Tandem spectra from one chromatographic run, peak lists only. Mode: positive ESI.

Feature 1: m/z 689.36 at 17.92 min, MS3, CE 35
msms = {225.4655: 3.7, 347.3779: 23.0, 365.3204: 19.1, 510.0630: 9.1, 527.2415: 100.0, 611.1638: 5.4}

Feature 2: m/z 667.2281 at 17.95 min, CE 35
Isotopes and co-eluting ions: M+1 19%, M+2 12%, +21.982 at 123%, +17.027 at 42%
msms = {288.8792: 7.0, 325.3738: 11.9, 429.3900: 45.8, 527.5183: 26.6, 595.0394: 15.2, 620.5886: 10.9, 630.9444: 100.0, 649.2843: 51.4, 653.8944: 37.6}

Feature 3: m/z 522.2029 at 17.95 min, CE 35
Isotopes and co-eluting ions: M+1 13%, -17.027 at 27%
msms = {324.9863: 98.5, 341.8335: 4.0, 342.8486: 17.8, 370.6834: 4.2, 378.4611: 3.9, 384.3275: 6.3, 486.1414: 34.8, 486.8752: 100.0, 503.8235: 26.8, 504.8345: 38.0}

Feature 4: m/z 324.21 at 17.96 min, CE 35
msms = {268.1266: 100.0}

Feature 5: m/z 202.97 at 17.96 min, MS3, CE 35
msms = {143.1053: 100.0}

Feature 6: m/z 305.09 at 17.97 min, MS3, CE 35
msms = {142.9400: 3.1, 185.0054: 3.0, 245.0700: 100.0, 275.1403: 8.9, 287.1328: 14.7}

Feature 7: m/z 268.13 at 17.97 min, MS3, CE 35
msms = {212.0504: 100.0, 252.0992: 6.8}

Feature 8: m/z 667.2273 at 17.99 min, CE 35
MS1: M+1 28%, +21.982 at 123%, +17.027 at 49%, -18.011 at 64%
msms = {325.3088: 33.6, 429.1497: 74.4, 486.9431: 92.9, 527.4576: 100.0, 549.0372: 18.4, 583.6450: 13.0, 595.3179: 26.9, 607.2849: 17.9, 628.9543: 50.7, 656.0895: 15.0}

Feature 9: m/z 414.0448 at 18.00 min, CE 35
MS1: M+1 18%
msms = {188.8727: 5.8, 206.1972: 3.1, 294.1732: 13.8, 301.1392: 75.7, 302.0754: 6.8, 324.0110: 100.0, 367.7880: 5.2, 395.8117: 31.0}

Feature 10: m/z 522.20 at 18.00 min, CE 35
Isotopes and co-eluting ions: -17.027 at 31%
msms = {265.2213: 4.5, 324.9265: 39.3, 342.3804: 4.7, 343.0064: 23.6, 385.0299: 4.5, 404.0250: 5.5, 483.8005: 6.1, 486.0851: 15.4, 486.8011: 100.0, 504.6657: 42.2}

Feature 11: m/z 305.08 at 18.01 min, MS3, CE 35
msms = {142.9252: 4.9, 185.0428: 10.4, 245.0876: 100.0, 275.2111: 7.4, 286.9943: 8.9}

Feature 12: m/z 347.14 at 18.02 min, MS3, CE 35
msms = {135.5078: 100.0, 185.1154: 69.6, 317.2791: 26.4}

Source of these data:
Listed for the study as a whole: food metagenome, blank sample
Instrument: LTQ-FT (Thermo Fisher Scientific)
Sample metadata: organism: food metagenome; food: Bread
Study: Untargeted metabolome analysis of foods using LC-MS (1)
